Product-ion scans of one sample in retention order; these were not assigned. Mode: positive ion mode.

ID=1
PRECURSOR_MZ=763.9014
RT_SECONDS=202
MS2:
70.0296:3%
147.0520:13%
183.1286:3%
211.1263:3%
217.1156:5%
227.0860:6%
229.1384:4%
230.0963:4%
235.1280:3%
244.1138:100%
245.1159:19%
246.1186:3%
263.1251:6%
326.1974:6%
337.2148:8%
357.2053:4%
360.1836:5%
365.2104:11%
413.1981:3%
609.3391:6%
656.3270:15%
657.3288:6%

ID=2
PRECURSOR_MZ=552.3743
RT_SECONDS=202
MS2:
70.0294:9%
86.0635:6%
126.0281:2%
183.1287:39%
184.1318:5%
211.1262:49%
212.1292:7%
229.1382:100%
230.1413:16%
306.2059:4%
324.2180:11%
325.2201:2%
342.2290:5%
421.2747:2%
439.2862:3%
552.3739:10%

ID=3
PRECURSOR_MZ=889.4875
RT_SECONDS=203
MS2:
155.0581:4%
217.1163:9%
229.1384:27%
230.1418:3%
235.1284:4%
245.1134:9%
263.1254:9%
286.1640:11%
337.2145:3%
360.1836:8%
383.2220:100%
384.2251:21%
385.2272:3%
399.1966:6%
507.2576:3%
530.2960:5%
627.3508:37%
628.3538:14%
629.3566:3%
661.3354:3%
790.4180:3%
889.4871:24%

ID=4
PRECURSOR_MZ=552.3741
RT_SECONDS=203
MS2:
70.0295:9%
86.0637:6%
126.0279:3%
142.0979:2%
183.1286:38%
184.1318:5%
211.1261:49%
212.1292:7%
229.1380:100%
230.1414:16%
245.0988:3%
306.2060:4%
324.2177:10%
325.2207:2%
342.2294:5%
439.2860:3%
552.3735:9%

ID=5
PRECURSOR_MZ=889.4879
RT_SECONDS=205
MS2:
155.0580:4%
217.1162:10%
229.1384:28%
230.1415:3%
235.1284:4%
245.1133:10%
263.1254:9%
286.1641:12%
337.2143:3%
360.1837:8%
383.2220:100%
384.2251:21%
385.2271:3%
399.1964:6%
507.2578:3%
530.2956:5%
627.3511:35%
628.3539:14%
629.3559:3%
661.3354:3%
790.4166:3%
889.4870:21%

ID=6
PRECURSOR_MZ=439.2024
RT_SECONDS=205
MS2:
102.0249:9%
133.0387:10%
149.0356:17%
159.0213:16%
162.0325:6%
175.0179:8%
176.0493:18%
177.0340:8%
190.0630:9%
197.0770:6%
215.0892:39%
216.0924:7%
232.1170:100%
233.1026:30%
250.1288:67%
251.1320:13%
274.0575:9%
390.1477:7%
407.1746:11%
421.1910:6%
422.1769:11%
439.2023:19%

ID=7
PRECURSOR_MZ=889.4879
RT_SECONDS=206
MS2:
155.0582:4%
217.1162:11%
229.1383:32%
230.1414:4%
235.1282:5%
245.1133:11%
263.1252:10%
286.1640:13%
337.2141:3%
360.1835:8%
383.2220:100%
384.2249:21%
385.2271:3%
399.1964:6%
507.2574:3%
530.2950:5%
627.3512:33%
628.3543:13%
629.3560:3%
661.3359:3%
790.4173:3%
889.4866:20%

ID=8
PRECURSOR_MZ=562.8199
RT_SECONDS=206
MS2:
70.0293:25%
118.0582:23%
120.0531:25%
171.1276:85%
199.0886:58%
199.1249:36%
217.1160:24%
227.0857:82%
229.1013:34%
229.1381:20%
245.1108:39%
292.1533:19%
326.1609:21%
342.1725:55%
344.1723:100%
345.1757:21%
358.2032:19%
427.2643:29%
455.2610:74%
456.2646:23%
472.2882:38%
555.3290:22%

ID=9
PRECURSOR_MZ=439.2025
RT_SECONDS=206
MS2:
102.0250:12%
133.0379:14%
149.0353:19%
159.0211:19%
162.0323:8%
175.0184:7%
176.0495:22%
177.0330:8%
190.0638:10%
215.0890:42%
216.0922:7%
232.1167:100%
233.1037:31%
234.1053:7%
250.1284:67%
251.1319:14%
274.0574:9%
390.1469:7%
407.1740:9%
421.1908:7%
422.1768:11%
439.2018:17%

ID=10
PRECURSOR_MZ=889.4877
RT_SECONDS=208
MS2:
155.0581:5%
217.1156:11%
229.1379:34%
230.1415:4%
235.1280:4%
244.1139:4%
245.1128:11%
263.1248:10%
286.1637:13%
326.1955:4%
337.2141:3%
360.1823:8%
365.2084:4%
383.2215:100%
384.2247:18%
385.2283:3%
399.1953:6%
530.2951:5%
627.3497:33%
628.3528:12%
790.4160:3%
889.4850:19%

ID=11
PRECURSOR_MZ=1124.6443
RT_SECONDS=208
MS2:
229.1386:8%
244.1136:9%
326.1956:6%
342.1731:12%
344.1729:17%
365.2090:7%
440.2457:5%
455.2614:15%
472.2357:8%
583.3226:42%
584.3230:14%
585.3250:5%
594.3239:15%
653.4043:10%
682.3940:6%
781.4644:49%
782.4666:23%
783.4687:6%
926.5042:100%
927.5045:55%
928.5057:18%
1124.6423:58%

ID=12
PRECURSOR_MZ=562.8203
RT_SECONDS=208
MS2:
70.0295:33%
118.0581:17%
120.0531:31%
171.1275:68%
183.1283:19%
199.0885:56%
199.1249:44%
211.1261:19%
217.1155:28%
227.0859:87%
229.1010:26%
229.1378:28%
230.0981:23%
244.1131:32%
245.1124:37%
342.1718:44%
344.1729:100%
345.1765:22%
427.2646:19%
455.2609:49%
456.2649:19%
472.2885:30%

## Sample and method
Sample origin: Bacillus sp.
Acquired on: impact HD
Preparation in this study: Cultures in TSB extracted by SPE Oasis HLB 96-well plate, eluted with 100% MeOH, resuspended in 80% MeOH with 1 uM amitriptyline. UPLC Kinetex C18 column, Bruker Maxis Impact Q-TOF, ESI positive mode.
Setting: human skin isolate
Material: culture extract of skin isolate
Extract: SPE HLB, 100% MeOH elution
Medium: TSB
Title: Human Skin Microbiome Isolates
Accession: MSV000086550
